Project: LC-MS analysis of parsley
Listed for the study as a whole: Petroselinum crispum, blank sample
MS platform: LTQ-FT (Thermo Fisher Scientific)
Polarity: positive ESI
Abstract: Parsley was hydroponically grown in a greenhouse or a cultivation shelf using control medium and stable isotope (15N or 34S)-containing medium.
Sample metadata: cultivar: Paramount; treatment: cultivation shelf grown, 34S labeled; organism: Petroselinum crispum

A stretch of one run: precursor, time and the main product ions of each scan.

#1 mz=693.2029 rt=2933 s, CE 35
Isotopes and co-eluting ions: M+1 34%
Very strong (> 70 %): [271.0735 433.1368]
Medium (10–30 %): [531.1733]

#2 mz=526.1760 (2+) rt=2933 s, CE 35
Very strong (> 70 %): [452.8583 461.6953]
Strong (30–70 %): [488.8436]
Medium (10–30 %): [310.1414 462.3589 742.3002]
Weak (≤ 10 %): [388.3314 397.2159 410.0267 410.7224 424.4547 444.0106 517.1816 752.1649]

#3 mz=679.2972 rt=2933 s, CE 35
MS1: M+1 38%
Very strong (> 70 %): [647.4026]
Medium (10–30 %): [464.2854 490.2955 522.2706 629.3026]
Weak (≤ 10 %): [401.2457 508.1389 603.4002 611.4145 643.3654]

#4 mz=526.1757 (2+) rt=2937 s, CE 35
Very strong (> 70 %): [452.7924 461.7686]
Strong (30–70 %): [460.9605]
Medium (10–30 %): [451.8961 488.7231 742.2753]
Weak (≤ 10 %): [181.0125 310.2139 397.0336 410.2484 443.7385 487.8913 517.4351 752.2848]

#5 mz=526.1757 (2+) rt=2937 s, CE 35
Very strong (> 70 %): [461.8456]
Strong (30–70 %): [452.9052]
Medium (10–30 %): [488.8723]
Weak (≤ 10 %): [310.1802 410.1911 517.4631 742.2672]

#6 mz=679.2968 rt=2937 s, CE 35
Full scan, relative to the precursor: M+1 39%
Very strong (> 70 %): [647.3163]
Medium (10–30 %): [464.3621 490.3085 522.2429 629.2292]
Weak (≤ 10 %): [508.1586 611.3765 643.3599]

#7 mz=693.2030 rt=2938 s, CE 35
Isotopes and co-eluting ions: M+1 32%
Very strong (> 70 %): [271.0632 433.2031]
Medium (10–30 %): [531.2839]

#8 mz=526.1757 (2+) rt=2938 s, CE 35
Very strong (> 70 %): [461.9439]
Strong (30–70 %): [452.9240]
Medium (10–30 %): [488.9943]
Weak (≤ 10 %): [310.1560 397.4028 410.3615 443.9639 453.8436 462.8091 517.4155 742.2666 743.3218]

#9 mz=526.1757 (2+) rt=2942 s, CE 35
Very strong (> 70 %): [461.7833]
Strong (30–70 %): [452.8154]
Medium (10–30 %): [310.0987 451.9520 460.8671 488.7451 742.2119]
Weak (≤ 10 %): [180.9910 397.3483 410.2374 443.9601 487.7547 517.3150 595.3040]

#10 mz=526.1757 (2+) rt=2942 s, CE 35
Very strong (> 70 %): [461.8533]
Strong (30–70 %): [452.6735]
Medium (10–30 %): [453.3425 488.7023]
Weak (≤ 10 %): [310.1223 410.5170 443.8933 489.3762 517.4402 742.2628]

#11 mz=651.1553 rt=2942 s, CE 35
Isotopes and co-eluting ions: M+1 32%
Very strong (> 70 %): [271.0840]
Strong (30–70 %): [519.1767]
Weak (≤ 10 %): [433.2148 565.1818]

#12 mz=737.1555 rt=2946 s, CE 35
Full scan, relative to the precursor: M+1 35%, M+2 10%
Very strong (> 70 %): [271.0769]
Strong (30–70 %): [519.1968]
Medium (10–30 %): [651.2499]
Weak (≤ 10 %): [489.2971]

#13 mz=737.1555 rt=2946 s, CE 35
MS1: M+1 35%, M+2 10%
Very strong (> 70 %): [271.0972]
Strong (30–70 %): [519.1813]
Medium (10–30 %): [651.2287]
Weak (≤ 10 %): [272.0865 489.1604 520.1603]

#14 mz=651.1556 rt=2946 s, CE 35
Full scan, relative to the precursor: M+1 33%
Very strong (> 70 %): [271.0779]
Strong (30–70 %): [519.1777]
Weak (≤ 10 %): [433.1354 565.1647]

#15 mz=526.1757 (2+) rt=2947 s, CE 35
Very strong (> 70 %): [452.9639 461.7584]
Strong (30–70 %): [462.3975]
Medium (10–30 %): [310.1844 444.0319 488.9958 517.5339 742.2880]
Weak (≤ 10 %): [181.0638 397.3040 410.1866 424.3499 453.8900 743.2927]

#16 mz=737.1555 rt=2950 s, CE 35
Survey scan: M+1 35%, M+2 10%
Very strong (> 70 %): [271.0865]
Strong (30–70 %): [519.1822]
Medium (10–30 %): [651.2947]
Weak (≤ 10 %): [489.2968]

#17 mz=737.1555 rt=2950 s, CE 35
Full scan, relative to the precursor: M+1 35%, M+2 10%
Very strong (> 70 %): [271.1251]
Strong (30–70 %): [519.1639]
Medium (10–30 %): [651.2272]
Weak (≤ 10 %): [272.0903 489.2025 520.2800]

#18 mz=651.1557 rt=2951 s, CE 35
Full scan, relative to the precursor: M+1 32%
Very strong (> 70 %): [271.1120]
Strong (30–70 %): [519.1574]
Weak (≤ 10 %): [433.2020 565.2646]

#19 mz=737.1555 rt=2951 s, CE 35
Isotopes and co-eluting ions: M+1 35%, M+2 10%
Very strong (> 70 %): [271.1321 272.1139 520.1760]
Strong (30–70 %): [519.2349]
Medium (10–30 %): [652.1904]
Weak (≤ 10 %): [273.1616 434.1984 490.2719 521.2805 694.1955 720.2198]

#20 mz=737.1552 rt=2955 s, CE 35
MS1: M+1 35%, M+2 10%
Very strong (> 70 %): [271.0820]
Strong (30–70 %): [519.1373]
Medium (10–30 %): [272.1794 520.2147 651.2087]
Weak (≤ 10 %): [489.2184 652.2847]

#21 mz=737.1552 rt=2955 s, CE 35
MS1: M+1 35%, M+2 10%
Very strong (> 70 %): [271.1467 272.1155 520.1973]
Strong (30–70 %): [519.2435]
Medium (10–30 %): [652.1745]
Weak (≤ 10 %): [273.1987 434.1924 490.2483 521.2117 651.3376 694.1855 720.1566]

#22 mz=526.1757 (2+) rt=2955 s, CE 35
Very strong (> 70 %): [452.8851 461.7672]
Strong (30–70 %): [462.3900]
Medium (10–30 %): [310.1271 488.9069 517.2839 742.3386]
Weak (≤ 10 %): [180.9815 410.4243 443.9468 453.8561 517.9322 595.3069 743.3343]

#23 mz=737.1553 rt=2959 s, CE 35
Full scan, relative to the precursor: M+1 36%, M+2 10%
Very strong (> 70 %): [271.1688 272.1310 520.2255]
Strong (30–70 %): [519.1956]
Medium (10–30 %): [652.2143]
Weak (≤ 10 %): [434.2033 490.2070 521.1699 720.2574]

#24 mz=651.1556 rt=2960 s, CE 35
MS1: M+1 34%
Very strong (> 70 %): [271.0847]
Strong (30–70 %): [519.1862]
Medium (10–30 %): [272.1040 520.1777]
Weak (≤ 10 %): [433.1348 565.1518]

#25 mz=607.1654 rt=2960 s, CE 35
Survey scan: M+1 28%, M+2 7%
Very strong (> 70 %): [271.0933]
Weak (≤ 10 %): [433.0949]

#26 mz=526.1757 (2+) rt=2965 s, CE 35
Very strong (> 70 %): [452.7874 461.7983]
Medium (10–30 %): [310.1267 443.7014 451.9177 460.8783 488.7471 517.3027 742.2885]
Weak (≤ 10 %): [410.2993 479.8784 516.4951 595.2781 752.3396]

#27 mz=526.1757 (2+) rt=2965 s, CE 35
Very strong (> 70 %): [452.7007 461.8509]
Medium (10–30 %): [310.1221 453.3687 488.8642 517.4196]
Weak (≤ 10 %): [181.0527 410.1185 443.9706 595.2953 742.2957]

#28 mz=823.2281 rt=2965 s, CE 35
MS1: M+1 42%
Very strong (> 70 %): [271.1816 519.1894]
Medium (10–30 %): [575.3212]
Weak (≤ 10 %): [433.1788]

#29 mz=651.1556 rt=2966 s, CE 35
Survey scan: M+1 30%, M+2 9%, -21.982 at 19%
Very strong (> 70 %): [271.0822]
Strong (30–70 %): [519.2095]
Medium (10–30 %): [272.0793 520.2755]
Weak (≤ 10 %): [433.1048 565.1597]

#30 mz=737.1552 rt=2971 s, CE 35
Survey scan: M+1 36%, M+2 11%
Very strong (> 70 %): [271.0806]
Strong (30–70 %): [519.1282]
Medium (10–30 %): [605.1747]
Weak (≤ 10 %): [489.2630 651.1840]

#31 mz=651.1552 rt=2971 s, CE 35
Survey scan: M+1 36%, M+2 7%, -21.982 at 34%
Very strong (> 70 %): [271.0886]
Strong (30–70 %): [519.1761]
Weak (≤ 10 %): [433.1945 565.2545]

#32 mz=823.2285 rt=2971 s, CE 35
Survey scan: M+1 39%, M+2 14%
Very strong (> 70 %): [519.1670]
Strong (30–70 %): [271.0753]
Weak (≤ 10 %): [433.1542 575.2655]

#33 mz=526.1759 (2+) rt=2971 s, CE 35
Very strong (> 70 %): [452.6110 461.6061]
Medium (10–30 %): [310.1399 488.6472 517.3036 742.2860]
Weak (≤ 10 %): [181.0847 397.2186 410.1485 443.9833 453.3249 462.3083 595.3137 775.2314]

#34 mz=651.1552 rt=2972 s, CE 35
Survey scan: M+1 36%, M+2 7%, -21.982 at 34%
Very strong (> 70 %): [271.0716]
Strong (30–70 %): [519.1751]
Medium (10–30 %): [272.0583 520.2397]
Weak (≤ 10 %): [433.1716 565.1741]

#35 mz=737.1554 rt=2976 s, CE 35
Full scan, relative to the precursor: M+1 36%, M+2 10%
Very strong (> 70 %): [271.0761]
Strong (30–70 %): [519.2823 605.2911]
Weak (≤ 10 %): [651.1933]

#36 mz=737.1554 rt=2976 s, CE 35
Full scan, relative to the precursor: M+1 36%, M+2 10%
Very strong (> 70 %): [271.1286]
Strong (30–70 %): [519.1708 605.2133]
Weak (≤ 10 %): [272.1935 520.1777 606.2609 651.1683]

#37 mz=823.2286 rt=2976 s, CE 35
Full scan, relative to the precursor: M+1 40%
Very strong (> 70 %): [271.0913 519.1531]
Medium (10–30 %): [575.2943]
Weak (≤ 10 %): [433.2257]

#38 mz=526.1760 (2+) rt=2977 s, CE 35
Very strong (> 70 %): [452.8353 461.7918]
Medium (10–30 %): [310.0983 452.1058 460.9890 488.5910 517.1389 742.2242]
Weak (≤ 10 %): [388.2811 410.1899 415.2653 443.7573 595.2735 724.3506]

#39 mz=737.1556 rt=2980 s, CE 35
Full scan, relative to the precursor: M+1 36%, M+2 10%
Very strong (> 70 %): [271.1458 605.2001]
Medium (10–30 %): [519.1512]
Weak (≤ 10 %): [651.1682]

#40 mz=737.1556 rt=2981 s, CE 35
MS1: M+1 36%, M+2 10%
Very strong (> 70 %): [271.0986 605.2029]
Medium (10–30 %): [519.1561 606.2269]
Weak (≤ 10 %): [272.1216 520.2080 651.1971]

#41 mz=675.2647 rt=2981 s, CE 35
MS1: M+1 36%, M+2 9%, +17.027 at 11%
Very strong (> 70 %): [397.8271 512.9927 660.2181]
Strong (30–70 %): [251.1623 440.4869 582.5657 586.7874 600.8102 603.5186 665.6654]
Medium (10–30 %): [482.0373 499.3651 537.3038 551.2162]

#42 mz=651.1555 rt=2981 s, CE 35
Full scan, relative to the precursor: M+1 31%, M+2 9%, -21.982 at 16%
Very strong (> 70 %): [271.1151]
Strong (30–70 %): [519.1454]
Weak (≤ 10 %): [433.1919 565.1265]

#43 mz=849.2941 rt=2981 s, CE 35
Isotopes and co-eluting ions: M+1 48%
Very strong (> 70 %): [694.2502 830.8101]
Strong (30–70 %): [669.7083 742.8736 762.4925 796.4186]
Medium (10–30 %): [645.5987 651.0124 655.7191 679.1747 717.5270 772.9919 813.4064 816.2460]

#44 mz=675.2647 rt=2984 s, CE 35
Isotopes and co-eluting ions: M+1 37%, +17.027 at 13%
Very strong (> 70 %): [398.3861 572.2366]
Strong (30–70 %): [271.0792 551.4738 631.5052 639.4074 656.3478 657.5443]
Medium (10–30 %): [360.1205 482.3262 591.4079 629.0494 643.3906 647.0347]

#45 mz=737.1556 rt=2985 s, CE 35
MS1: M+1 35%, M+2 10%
Very strong (> 70 %): [271.1238 605.2508]
Medium (10–30 %): [519.2001 606.3342]
Weak (≤ 10 %): [272.1255 651.1180]

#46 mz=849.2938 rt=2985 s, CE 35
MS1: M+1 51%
Very strong (> 70 %): [747.0192 830.3859]
Strong (30–70 %): [271.0547 433.2820 508.5302 684.1369 825.9775 831.7769 836.5986 838.7916]
Medium (10–30 %): [718.5961 771.2040 813.3246 831.1240]

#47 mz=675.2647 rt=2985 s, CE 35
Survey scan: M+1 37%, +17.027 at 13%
Very strong (> 70 %): [657.7242 658.6042]
Strong (30–70 %): [271.2066 486.7263 632.7053]
Medium (10–30 %): [274.1472 320.1392 428.3178 521.3726 537.4543 574.4578 585.9446 593.9519 648.4605]

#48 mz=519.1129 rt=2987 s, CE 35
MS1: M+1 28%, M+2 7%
Very strong (> 70 %): [271.1003]
Medium (10–30 %): [433.1085]

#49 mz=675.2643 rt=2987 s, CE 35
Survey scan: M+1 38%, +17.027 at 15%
Very strong (> 70 %): [647.4279 656.3903 657.2203]
Strong (30–70 %): [369.3071 391.0242 513.3120 543.4399 546.3832 658.3647]
Medium (10–30 %): [288.8581 499.4095 527.6724 601.7160 621.3146]

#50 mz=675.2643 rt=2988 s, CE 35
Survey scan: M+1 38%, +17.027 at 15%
Very strong (> 70 %): [658.5421]
Strong (30–70 %): [391.3704 547.5692 600.8735 602.5982 632.4880 645.9128]
Medium (10–30 %): [356.1876 420.3348 529.2411 546.7263 623.6673 639.3602 647.5189]

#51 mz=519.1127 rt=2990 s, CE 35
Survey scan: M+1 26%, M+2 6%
Very strong (> 70 %): [271.1081]
Medium (10–30 %): [433.1698]

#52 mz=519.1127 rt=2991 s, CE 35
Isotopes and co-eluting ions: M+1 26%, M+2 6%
Very strong (> 70 %): [271.1394]
Medium (10–30 %): [272.1052 433.1252]
Weak (≤ 10 %): [434.1109 475.2186]

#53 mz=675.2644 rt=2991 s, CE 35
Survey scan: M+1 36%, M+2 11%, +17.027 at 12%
Very strong (> 70 %): [658.3735]
Strong (30–70 %): [529.3567]
Medium (10–30 %): [369.9658 383.1235 511.5215 547.3454 573.3956 632.3458 637.9130 647.3618 648.4842 657.4966 662.7271]
Weak (≤ 10 %): [570.3572]

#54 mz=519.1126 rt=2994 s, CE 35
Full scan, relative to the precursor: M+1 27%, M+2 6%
Very strong (> 70 %): [271.1006]
Medium (10–30 %): [433.1442]
Weak (≤ 10 %): [475.2525]

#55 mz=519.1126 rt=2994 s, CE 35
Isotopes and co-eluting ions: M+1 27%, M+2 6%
Very strong (> 70 %): [271.0808]
Medium (10–30 %): [272.0857 433.1206]
Weak (≤ 10 %): [434.1365 475.1901]

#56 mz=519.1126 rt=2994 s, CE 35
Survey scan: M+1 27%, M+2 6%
Very strong (> 70 %): [271.0995 272.0759]
Strong (30–70 %): [273.1349 434.1691]
Medium (10–30 %): [435.1823]
Weak (≤ 10 %): [433.1428 476.2355]

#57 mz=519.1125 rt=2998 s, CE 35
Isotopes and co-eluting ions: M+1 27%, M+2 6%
Very strong (> 70 %): [271.1061]
Medium (10–30 %): [272.1077 433.1398]
Weak (≤ 10 %): [434.1310 475.2010]

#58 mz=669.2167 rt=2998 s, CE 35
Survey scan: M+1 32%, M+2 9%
Very strong (> 70 %): [357.1753 650.4749 651.3391]
Strong (30–70 %): [507.0238]
Medium (10–30 %): [305.3751 339.1417 410.9194 432.2172 501.3384 537.6059 581.6794 588.0934 625.3615 632.3741]

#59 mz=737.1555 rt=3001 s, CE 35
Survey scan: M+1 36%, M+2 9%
Very strong (> 70 %): [605.1760]
Strong (30–70 %): [271.1737]
Medium (10–30 %): [519.1465]
Weak (≤ 10 %): [561.1340 651.2513]

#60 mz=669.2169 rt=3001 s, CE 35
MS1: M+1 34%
Very strong (> 70 %): [488.4099 650.2137 651.2985]
Strong (30–70 %): [325.3853 357.3257 473.9886 540.4618 633.4179]
Medium (10–30 %): [339.1581 506.2562 521.3729 606.1403 625.3765 655.9235]
